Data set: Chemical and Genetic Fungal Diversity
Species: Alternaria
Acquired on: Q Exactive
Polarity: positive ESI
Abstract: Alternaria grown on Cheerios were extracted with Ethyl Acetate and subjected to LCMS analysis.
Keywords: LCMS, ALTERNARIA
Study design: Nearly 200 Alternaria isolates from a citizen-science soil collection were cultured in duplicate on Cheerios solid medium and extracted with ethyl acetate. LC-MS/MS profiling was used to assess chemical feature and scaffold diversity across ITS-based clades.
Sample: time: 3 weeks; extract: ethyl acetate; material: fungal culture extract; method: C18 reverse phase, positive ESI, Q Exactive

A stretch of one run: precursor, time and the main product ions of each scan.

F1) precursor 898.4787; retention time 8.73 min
MZ	398.1414	412.1587	416.1523	430.1708	470.1989	484.2150	487.2020	488.2093	501.2189	502.2252	511.2263	525.2413	683.2979	755.3710	827.4290	828.4325	855.4599	898.4788
height	72	66	26	23	76	70	38	56	32	49	22	22	30	26	91	27	33	100

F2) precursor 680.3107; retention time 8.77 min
MZ	270.0422	288.0528	336.0767	364.0718	412.1570	421.1418	438.1446	440.1891	442.2040	447.1201	448.1279	465.1319	466.1353	483.2065	609.2614	610.2646	637.2930	680.3107
height	8	9	10	13	38	15	23	12	11	13	11	100	13	9	94	20	28	47

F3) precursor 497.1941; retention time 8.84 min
MZ	219.0680	222.0052	240.0165	263.0325	266.0327	284.0427	300.0373	307.0587	412.1416	430.1512	446.1460	453.1686	456.1682	457.1718	469.1630	474.1783	475.1826	497.1949
height	15	6	23	8	6	28	6	11	25	11	21	7	100	16	12	70	10	84

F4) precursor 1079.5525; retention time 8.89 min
MZ	364.0716	412.1566	421.1421	438.1440	440.1892	442.2039	448.1286	465.1316	466.1349	483.2065	609.2611	610.2640	637.2933	662.3008	680.3104	681.3140	708.3053	882.4468
height	8	28	8	18	9	7	7	69	8	9	91	16	25	10	100	23	7	8

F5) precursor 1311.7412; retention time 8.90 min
MZ	410.1408	412.1570	430.1678	483.2074	484.2144	501.2175	502.2251	525.2412	607.2461	697.3137	769.3856	823.4346	841.4432	842.4459	869.4758	894.4821	912.4938	913.4967
height	6	28	10	6	35	16	25	17	6	13	13	6	41	9	12	9	100	24

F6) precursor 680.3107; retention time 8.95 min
MZ	288.0530	336.0760	364.0721	412.1570	421.1422	438.1444	440.1891	442.2041	447.1195	448.1283	465.1319	466.1346	483.2064	485.2239	609.2616	610.2646	637.2928	680.3108
height	10	10	14	40	15	23	12	11	12	10	100	14	10	9	100	24	29	49

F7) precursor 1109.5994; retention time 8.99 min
MZ	412.1570	430.1674	438.1438	440.1890	465.1320	483.2071	484.2142	501.2176	502.2237	609.2606	610.2643	637.2933	680.3105	681.3124	841.4426	894.4825	912.4942	913.4964
height	56	22	18	15	77	25	28	52	18	100	17	27	92	16	21	42	56	14

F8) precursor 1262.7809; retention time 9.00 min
MZ	236.0895	412.1579	434.2662	435.1466	452.2769	484.2145	487.1782	489.1943	502.2250	507.2048	525.2148	526.2181	539.1947	841.4447	912.4937	934.4766	935.4800	1262.7771
height	12	12	10	15	23	16	15	28	11	48	100	14	11	12	23	58	23	82

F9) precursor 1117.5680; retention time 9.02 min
MZ	398.1415	412.1573	430.1688	451.1153	465.1316	470.1988	484.2144	488.2091	501.2183	502.2249	525.2415	827.4288	841.4429	898.4779	899.4809	912.4941	913.4966	1117.5664
height	17	54	16	14	14	19	57	13	18	36	24	28	32	58	18	62	20	100

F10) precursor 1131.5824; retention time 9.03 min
MZ	410.1409	412.1570	430.1674	465.1320	484.2144	485.2202	501.2175	502.2249	525.2411	609.2613	697.3135	769.3860	841.4434	842.4463	869.4746	912.4939	913.4968	1131.5826
height	13	59	20	23	68	13	22	42	28	14	19	20	49	16	15	100	35	83

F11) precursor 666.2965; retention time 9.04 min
MZ	147.1170	322.0610	350.0559	398.1414	407.1266	412.1571	424.1291	433.1030	434.1128	440.1897	449.1355	451.1163	452.1192	595.2466	596.2498	623.2774	624.2800	666.2963
height	9	8	9	11	13	27	23	8	10	9	7	100	13	100	23	30	7	46

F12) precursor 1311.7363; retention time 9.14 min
MZ	410.1406	412.1569	430.1676	465.1316	483.2078	484.2144	501.2177	502.2249	525.2412	697.3136	769.3854	823.4351	841.4426	842.4471	869.4748	894.4828	912.4937	913.4968
height	8	32	11	7	6	39	18	27	17	13	14	6	39	10	13	9	100	27

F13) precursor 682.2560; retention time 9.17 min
MZ	270.0426	288.0526	364.0703	412.1573	413.1606	422.1445	438.1447	439.1467	448.1248	465.1317	466.1347	467.1349	484.2114	609.2604	610.2648	611.2673	638.2987	639.3011
height	12	14	9	18	28	10	12	17	12	46	77	15	9	14	100	29	29	10

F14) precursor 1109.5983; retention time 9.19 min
MZ	412.1570	430.1675	438.1436	440.1893	465.1319	483.2064	484.2144	501.2177	502.2240	609.2604	610.2642	637.2927	680.3107	681.3135	841.4432	894.4834	912.4940	913.4952
height	57	24	19	14	86	26	31	55	18	100	17	25	96	17	22	46	58	13

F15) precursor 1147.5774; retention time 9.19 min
MZ	412.1571	430.1674	484.2143	501.2181	502.2249	525.2421	697.3129	769.3853	841.4427	842.4468	869.4758	912.4943	913.4968	952.4854	953.4871	1129.5674	1130.5701	1147.5729
height	28	10	33	14	25	16	12	12	31	10	10	100	37	21	8	15	8	7

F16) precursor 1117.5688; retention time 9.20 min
MZ	412.1575	430.1683	451.1161	465.1321	470.1992	484.2148	501.2181	502.2252	525.2416	697.3135	769.3865	827.4299	841.4433	869.4746	898.4787	912.4941	913.4959	1117.5663
height	56	17	13	14	13	60	21	40	28	16	16	17	38	13	38	78	27	100

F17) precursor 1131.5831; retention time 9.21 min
MZ	410.1411	412.1568	430.1675	465.1318	484.2144	485.2197	501.2177	502.2247	525.2411	609.2625	697.3132	769.3862	841.4430	842.4462	869.4746	912.4936	913.4965	1131.5822
height	12	59	17	22	63	12	22	43	28	14	19	20	47	15	16	100	34	85

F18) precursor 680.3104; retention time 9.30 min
MZ	270.0424	288.0530	336.0764	364.0717	412.1569	421.1415	438.1443	440.1894	442.2045	447.1195	448.1281	465.1318	466.1345	483.2065	609.2612	610.2648	637.2928	680.3101
height	10	9	10	13	38	13	24	12	10	12	10	100	15	9	98	23	30	50

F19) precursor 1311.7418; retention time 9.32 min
MZ	410.1403	412.1568	430.1676	440.1878	483.2074	484.2143	485.2200	501.2175	502.2248	525.2411	697.3132	769.3857	841.4425	842.4452	869.4749	894.4830	912.4936	913.4962
height	8	32	11	6	6	38	7	17	26	18	12	12	37	10	12	9	100	29

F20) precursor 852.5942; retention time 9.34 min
MZ	173.1325	175.1482	199.1329	201.1640	220.0945	229.1951	309.2791	319.2243	409.1335	410.1413	453.1594	454.1658	504.1189	655.4902	656.4935	678.2587	689.2512	852.5934
height	4	10	5	4	45	5	4	10	5	9	9	7	8	100	24	5	4	47

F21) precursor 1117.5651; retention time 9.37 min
MZ	410.1410	412.1570	430.1678	440.1886	465.1321	484.2143	485.2192	501.2179	502.2249	525.2413	697.3137	769.3857	841.4431	842.4460	869.4753	912.4938	913.4966	1117.5660
height	14	65	19	11	14	69	13	22	43	31	20	18	45	14	15	100	29	83

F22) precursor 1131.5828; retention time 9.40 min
MZ	412.1569	430.1676	440.1882	465.1318	484.2143	485.2197	501.2175	502.2249	525.2412	609.2626	697.3133	769.3857	841.4431	842.4460	869.4750	912.4938	913.4966	1131.5826
height	66	22	13	25	70	15	23	49	31	16	20	22	46	16	16	100	32	80

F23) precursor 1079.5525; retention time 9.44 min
MZ	364.0716	412.1569	421.1418	438.1438	440.1892	442.2042	448.1282	465.1319	466.1352	483.2066	609.2613	610.2643	637.2933	638.2977	662.3005	680.3105	681.3143	882.4514
height	8	28	8	17	9	7	7	64	9	10	92	17	26	7	11	100	23	10

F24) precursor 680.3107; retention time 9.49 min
MZ	270.0425	288.0531	336.0763	364.0720	412.1571	421.1425	438.1443	440.1898	442.2037	447.1197	448.1284	465.1321	466.1348	483.2064	609.2617	610.2647	637.2933	680.3121
height	10	11	10	14	38	15	24	12	11	11	10	100	14	11	97	23	29	51

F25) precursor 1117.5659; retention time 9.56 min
MZ	410.1411	412.1570	412.2827	430.1678	465.1317	484.2143	485.2207	501.2177	502.2248	525.2412	697.3137	769.3862	841.4432	842.4456	869.4747	912.4938	913.4961	1117.5657
height	10	42	8	15	9	51	8	19	37	23	14	16	42	13	14	100	33	60

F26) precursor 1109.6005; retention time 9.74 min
MZ	412.1570	430.1676	438.1434	440.1894	465.1319	483.2066	484.2141	501.2176	502.2238	609.2605	610.2635	637.2925	680.3105	681.3130	841.4424	894.4832	912.4940	913.4964
height	64	24	19	17	91	27	33	58	22	100	18	32	95	19	18	42	50	17

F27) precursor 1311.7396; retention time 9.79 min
MZ	410.1407	412.1571	430.1681	483.2073	484.2144	485.2205	501.2174	502.2251	525.2412	697.3135	769.3862	823.4329	841.4433	842.4451	869.4759	894.4826	912.4941	913.4979
height	8	34	11	9	40	8	19	27	21	13	13	8	40	10	13	13	100	26

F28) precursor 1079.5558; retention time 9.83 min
MZ	412.1571	421.1420	438.1436	440.1896	448.1284	453.1879	465.1319	466.1363	483.2070	484.2136	609.2615	610.2646	637.2935	662.3007	680.3107	681.3141	864.4584	882.4594
height	31	8	17	10	10	8	68	8	10	8	89	17	27	11	100	27	8	13

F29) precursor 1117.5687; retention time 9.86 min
MZ	412.1573	430.1684	465.1320	484.2148	485.2199	501.2184	502.2254	525.2416	697.3146	769.3858	841.4430	842.4460	869.4760	894.4839	898.4787	912.4942	913.4975	1117.5667
height	43	14	11	47	10	18	35	22	14	16	42	13	13	10	18	100	35	89

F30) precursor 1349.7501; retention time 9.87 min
MZ	236.0894	380.2191	398.1413	412.1575	470.1992	484.2145	488.2098	501.2185	502.2249	525.2417	697.3128	755.3696	827.4293	841.4413	898.4772	912.4929	921.4677	1349.7543
height	5	4	5	12	6	14	4	4	9	7	4	5	8	5	7	4	4	100

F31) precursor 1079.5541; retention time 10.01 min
MZ	364.0715	412.1570	421.1417	438.1435	440.1879	442.2044	453.1877	465.1317	466.1357	483.2073	484.2146	609.2610	610.2640	637.2932	662.2995	680.3104	681.3134	882.4636
height	9	31	9	19	10	8	8	75	10	9	9	92	20	26	9	100	24	12

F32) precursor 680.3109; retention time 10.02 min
MZ	288.0526	336.0763	364.0717	412.1569	421.1418	438.1444	440.1890	442.2046	448.1277	453.1834	465.1319	466.1339	483.2065	485.2234	609.2612	610.2639	637.2930	680.3105
height	9	9	12	35	13	25	13	9	9	9	100	12	9	10	100	23	30	54

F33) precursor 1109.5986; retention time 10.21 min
MZ	412.1570	430.1677	438.1436	465.1320	483.2079	484.2143	501.2176	502.2235	609.2605	610.2628	637.2933	680.3107	681.3133	841.4431	894.4836	895.4866	912.4947	913.4970
height	59	36	22	79	28	38	86	31	100	19	31	95	22	23	61	22	57	19

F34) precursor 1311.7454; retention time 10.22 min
MZ	412.1569	430.1680	484.2143	485.2203	501.2175	502.2247	525.2411	697.3134	769.3864	823.4335	841.4425	842.4468	869.4758	882.4760	894.4818	896.4939	912.4940	913.4965
height	29	12	36	8	21	27	19	15	13	8	42	12	13	8	14	8	100	33

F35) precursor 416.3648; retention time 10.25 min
MZ	150.0676	151.0753	152.0826	156.1018	164.0833	168.1019	177.0910	191.1068	192.1105	200.0918	205.1225	398.2692	416.3647
height	26	93	10	2	4	2	4	27	2	7	2	8	100

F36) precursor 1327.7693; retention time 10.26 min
MZ	398.1412	412.1574	430.1679	470.1985	484.2144	488.2089	501.2178	502.2248	525.2410	683.2972	755.3699	827.4284	841.4426	855.4573	898.4775	899.4797	912.4935	913.4959
height	14	29	12	18	37	14	21	27	21	14	14	38	21	13	100	19	56	11

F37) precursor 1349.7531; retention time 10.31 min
MZ	398.1411	412.1574	430.1684	470.1984	484.2142	488.2091	501.2177	502.2249	511.2258	525.2411	683.2975	755.3698	827.4285	841.4430	855.4578	898.4772	912.4932	1349.7533
height	8	16	6	10	20	7	6	14	5	11	7	8	13	7	6	12	6	100

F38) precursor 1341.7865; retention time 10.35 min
MZ	410.1404	412.1570	430.1676	465.1318	484.2146	501.2173	502.2251	525.2410	607.2463	697.3135	769.3857	823.4332	841.4433	842.4461	869.4746	894.4827	912.4938	913.4966
height	7	34	10	8	36	12	25	20	9	16	27	11	64	15	9	10	100	27

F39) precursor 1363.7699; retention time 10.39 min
MZ	236.0894	380.2194	412.1569	430.1675	465.1320	484.2144	501.2176	502.2250	525.2413	607.2449	697.3135	769.3856	841.4431	842.4453	869.4741	912.4937	935.4837	1363.7693
height	6	7	23	7	5	27	6	16	11	5	9	12	20	5	5	21	10	100

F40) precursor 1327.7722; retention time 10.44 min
MZ	398.1415	412.1577	470.1988	484.2145	488.2092	501.2180	502.2250	525.2411	683.2980	755.3699	827.4286	841.4428	855.4583	880.4674	898.4780	899.4808	912.4938	913.4959
height	16	30	18	36	13	17	22	15	10	11	31	16	11	10	100	23	53	14

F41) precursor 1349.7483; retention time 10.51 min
MZ	398.1413	412.1573	430.1689	470.1988	484.2146	488.2093	501.2181	502.2250	525.2413	683.2973	755.3700	827.4284	841.4422	855.4604	898.4773	912.4933	921.4670	1349.7535
height	6	11	4	6	14	5	4	10	7	6	6	10	6	4	10	5	4	100

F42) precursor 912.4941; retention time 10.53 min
MZ	410.1413	412.1570	412.2819	430.1675	483.2068	484.2144	485.2202	501.2175	502.2249	525.2413	607.2458	679.3025	697.3138	769.3863	841.4431	842.4470	869.4752	912.4940
height	17	83	15	35	17	100	18	40	92	28	14	14	17	23	52	16	19	60

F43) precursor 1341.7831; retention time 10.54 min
MZ	410.1401	412.1567	430.1672	465.1316	484.2142	501.2173	502.2248	525.2410	607.2454	697.3129	769.3852	823.4325	841.4424	842.4457	869.4744	894.4822	912.4932	913.4962
height	6	30	8	7	30	10	18	13	7	11	17	6	48	12	6	9	100	26

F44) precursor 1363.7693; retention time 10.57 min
MZ	236.0893	380.2194	412.1567	430.1678	484.2143	501.2173	502.2247	525.2412	697.3128	769.3853	823.4332	841.4427	842.4446	869.4749	912.4933	913.4958	935.4825	1363.7687
height	5	7	18	6	21	6	16	12	10	13	4	21	6	6	22	5	12	100

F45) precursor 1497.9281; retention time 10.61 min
MZ	410.1396	412.1569	430.1674	465.1316	484.2144	501.2176	502.2248	525.2416	607.2455	697.3136	769.3851	823.4338	841.4427	842.4460	869.4747	894.4830	912.4938	913.4963
height	5	21	8	6	29	14	21	15	5	12	10	6	37	8	13	8	100	22

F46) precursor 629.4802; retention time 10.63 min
MZ	57.0703	282.1615	306.1256	324.2083	362.1873	363.1912	418.2502	419.2545	474.3132	475.3167	530.3762	531.3799	586.4382	587.4414
height	5	3	3	2	15	2	46	7	100	20	55	11	66	18

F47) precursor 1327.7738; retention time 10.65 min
MZ	398.1410	412.1575	470.1983	484.2144	485.2191	488.2091	501.2179	502.2245	525.2410	683.2980	827.4283	828.4321	841.4426	842.4455	898.4779	899.4807	912.4935	913.4965
height	15	34	21	42	15	16	22	33	22	14	41	25	20	14	100	78	49	40

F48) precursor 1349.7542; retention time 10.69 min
MZ	398.1413	412.1573	430.1686	470.1986	484.2144	488.2092	501.2179	502.2250	511.2258	525.2414	683.2975	755.3705	827.4285	841.4424	855.4586	898.4778	912.4932	1349.7539
height	8	16	6	10	19	6	6	14	5	10	7	8	13	7	5	11	6	100

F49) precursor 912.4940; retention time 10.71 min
MZ	410.1411	412.1569	413.1607	430.1675	440.1881	465.1323	483.2069	484.2143	485.2196	501.2175	502.2247	525.2412	697.3130	769.3860	841.4431	842.4463	869.4753	912.4937
height	26	93	15	30	16	14	15	100	22	44	74	25	18	19	69	22	27	82

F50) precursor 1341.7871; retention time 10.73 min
MZ	410.1405	412.1569	430.1675	465.1322	484.2142	501.2176	502.2249	525.2410	607.2452	697.3127	769.3855	823.4327	841.4429	842.4463	869.4747	894.4827	912.4936	913.4962
height	5	21	7	5	23	11	17	12	5	11	16	7	48	10	7	10	100	21

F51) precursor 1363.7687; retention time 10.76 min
MZ	236.0894	380.2195	412.1569	430.1674	465.1320	484.2144	501.2177	502.2250	525.2413	607.2454	697.3129	769.3857	823.4327	841.4429	869.4748	912.4936	935.4834	1363.7692
height	6	7	20	6	5	24	6	17	12	5	9	13	5	20	6	19	10	100

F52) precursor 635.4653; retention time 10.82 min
MZ	57.0702	67.0542	71.0855	81.0701	95.0857	109.1011	163.0368	277.2157	495.4173	496.4185	617.5113	635.4639
height	1	1	1	1	1	1	7	1	32	6	1	100

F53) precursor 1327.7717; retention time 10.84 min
MZ	398.1411	412.1573	470.1985	484.2142	488.2093	501.2182	502.2247	525.2408	683.2980	755.3683	827.4278	841.4424	855.4576	880.4670	898.4776	899.4816	912.4935	913.4968
height	10	21	12	23	10	18	19	16	11	9	33	16	11	11	100	21	52	12

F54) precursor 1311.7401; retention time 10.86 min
MZ	412.1571	430.1679	483.2088	484.2149	501.2178	502.2250	525.2414	697.3128	769.3853	811.4418	841.4430	842.4479	869.4745	882.4745	883.5410	894.4849	912.4940	913.4956
height	42	15	11	47	24	31	25	12	14	10	41	10	13	17	20	14	100	25

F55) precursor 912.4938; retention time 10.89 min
MZ	410.1410	412.1571	412.2820	413.1607	430.1675	440.1894	465.1324	484.2144	485.2199	501.2176	502.2249	525.2411	697.3141	769.3862	841.4431	842.4461	869.4745	912.4943
height	24	88	14	14	29	15	14	100	18	37	72	23	17	15	53	18	19	61

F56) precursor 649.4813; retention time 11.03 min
MZ	81.0699	95.0855	152.1071	177.0523	365.2089	440.1877	481.2498	495.4174	496.4221	537.3137	608.2458	609.2991	626.2573	649.4799
height	1	1	1	13	2	2	1	29	4	1	1	7	2	100

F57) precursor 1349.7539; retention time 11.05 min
MZ	398.1411	412.1575	430.1691	470.1986	484.2146	488.2097	501.2191	502.2249	511.2265	525.2418	683.2982	755.3704	827.4287	841.4428	855.4592	898.4783	912.4939	1349.7538
height	8	17	5	10	22	6	5	13	4	9	5	6	9	6	5	9	5	100

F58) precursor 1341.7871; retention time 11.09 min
MZ	410.1405	412.1569	430.1676	465.1318	483.2073	484.2142	501.2175	502.2247	525.2411	697.3132	769.3857	823.4338	841.4430	842.4459	869.4746	894.4828	912.4937	913.4964
height	7	31	11	7	7	37	18	23	17	12	12	6	37	7	11	11	100	19

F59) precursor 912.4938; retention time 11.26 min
MZ	410.1411	412.1571	413.1608	430.1676	440.1891	465.1323	483.2074	484.2144	485.2201	501.2175	502.2249	525.2415	697.3135	769.3863	841.4434	842.4465	869.4748	912.4942
height	20	89	14	38	14	14	16	100	19	47	81	27	19	18	54	19	21	66

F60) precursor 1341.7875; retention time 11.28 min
MZ	412.1568	430.1672	483.2069	484.2141	495.2657	501.2172	502.2246	525.2410	551.3286	663.4525	697.3129	769.3853	841.4429	842.4457	869.4743	894.4827	912.4934	913.4960
height	29	12	7	37	15	20	26	20	8	7	14	14	38	7	13	10	100	18

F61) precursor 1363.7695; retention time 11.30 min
MZ	236.0894	410.1404	412.1569	430.1674	440.1879	465.1316	484.2142	501.2175	502.2249	525.2415	679.3024	697.3130	769.3855	841.4427	869.4745	912.4934	935.4832	1363.7697
height	5	5	24	8	4	5	29	8	21	11	5	8	10	16	7	19	6	100

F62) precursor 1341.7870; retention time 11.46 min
MZ	410.1408	412.1570	430.1674	465.1322	483.2072	484.2143	501.2174	502.2248	525.2410	697.3134	769.3856	823.4335	841.4429	842.4462	869.4749	894.4831	912.4937	913.4965
height	6	29	11	6	6	35	17	25	13	11	11	6	35	8	12	10	100	24

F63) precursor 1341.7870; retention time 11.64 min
MZ	410.1403	412.1568	430.1672	465.1319	483.2070	484.2141	501.2173	502.2245	525.2408	697.3131	769.3855	823.4330	841.4427	842.4459	869.4741	894.4827	912.4933	913.4962
height	8	34	13	7	7	43	20	28	19	13	13	7	38	9	12	10	100	26

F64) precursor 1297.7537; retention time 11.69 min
MZ	412.1568	430.1687	483.2057	484.2140	501.2180	502.2255	525.2410	596.2538	609.2996	769.3892	797.4192	841.4424	868.4679	869.4695	894.4818	898.4803	912.4932	913.4954
height	44	14	17	49	25	38	24	16	18	12	16	43	29	20	15	11	100	32

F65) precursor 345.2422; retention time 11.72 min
MZ	67.0544	81.0699	95.0492	95.0856	107.0855	109.1012	121.1011	123.0441	125.0599	135.1172	147.1171	155.0703	189.1638	191.1797	295.2055	313.2165	327.2324	345.2463
height	20	19	97	25	30	100	28	86	21	26	17	69	36	34	43	24	35	52

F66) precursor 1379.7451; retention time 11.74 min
MZ	412.1564	430.1680	465.1335	484.2146	501.2172	502.2248	525.2416	607.2496	697.3148	769.3892	841.4424	842.4380	869.4822	912.4933	913.4952	950.4520	951.4518	1379.7472
height	11	6	4	15	6	12	6	3	6	8	15	4	5	37	8	4	8	100

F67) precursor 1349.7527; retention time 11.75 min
MZ	163.0243	236.0887	380.2206	398.1424	412.1584	430.1690	470.1989	484.2152	488.2105	502.2258	525.2399	755.3730	827.4287	841.4372	855.4618	898.4741	912.4890	1349.7539
height	3	3	3	3	11	3	5	13	3	8	5	4	7	4	3	7	5	100

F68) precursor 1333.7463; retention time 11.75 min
MZ	236.0894	380.2195	412.1570	434.2655	484.2146	501.2139	502.2247	524.2066	525.2456	841.4454	860.4020	861.4053	905.4712	912.4924	934.4862	935.4836	936.4868	1333.7561
height	20	19	13	11	14	5	10	9	7	9	31	13	7	14	5	84	30	100

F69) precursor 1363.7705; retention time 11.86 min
MZ	236.0892	410.1404	412.1568	430.1674	440.1883	465.1316	484.2141	501.2177	502.2247	525.2413	607.2448	697.3131	769.3855	841.4427	869.4747	912.4934	935.4834	1363.7697
height	5	6	28	10	5	6	33	8	22	12	5	9	11	17	7	20	6	100

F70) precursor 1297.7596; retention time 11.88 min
MZ	133.0861	412.1570	430.1690	483.2065	484.2149	501.2190	502.2240	525.2422	596.2541	609.3015	797.4169	841.4427	868.4670	869.4709	894.4786	898.4839	912.4939	913.4971
height	12	30	11	16	37	22	24	16	16	16	14	35	29	16	13	14	100	24

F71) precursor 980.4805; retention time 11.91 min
MZ	410.1416	412.1578	412.2838	413.1589	430.1674	484.2145	501.2191	502.2254	525.2409	607.2458	697.3151	769.3813	841.4425	842.4441	869.4678	912.4932	913.4986	980.4774
height	8	45	7	7	17	51	22	35	25	8	16	16	49	10	13	100	24	30

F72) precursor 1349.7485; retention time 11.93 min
MZ	236.0896	398.1409	412.1574	430.1683	484.2141	488.2109	501.2174	502.2259	525.2427	697.3141	827.4327	841.4518	855.4547	898.4816	912.4958	920.4779	921.4734	1349.7557
height	6	4	13	4	17	4	5	11	9	4	9	5	5	8	6	5	4	100

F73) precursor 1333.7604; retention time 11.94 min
MZ	236.0895	380.2199	412.1566	434.2657	484.2151	502.2262	524.2054	525.2413	769.3864	841.4471	860.4031	861.4084	905.4721	912.4946	917.4767	935.4839	936.4890	1333.7576
height	18	17	13	7	16	10	7	7	6	8	18	6	8	10	6	50	16	100

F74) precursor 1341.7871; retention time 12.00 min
MZ	410.1404	412.1569	430.1674	440.1884	483.2069	484.2143	501.2174	502.2246	525.2410	697.3130	769.3856	823.4330	841.4428	842.4459	869.4747	894.4829	912.4935	913.4962
height	7	33	13	6	8	41	21	30	19	14	14	7	38	8	13	11	100	22
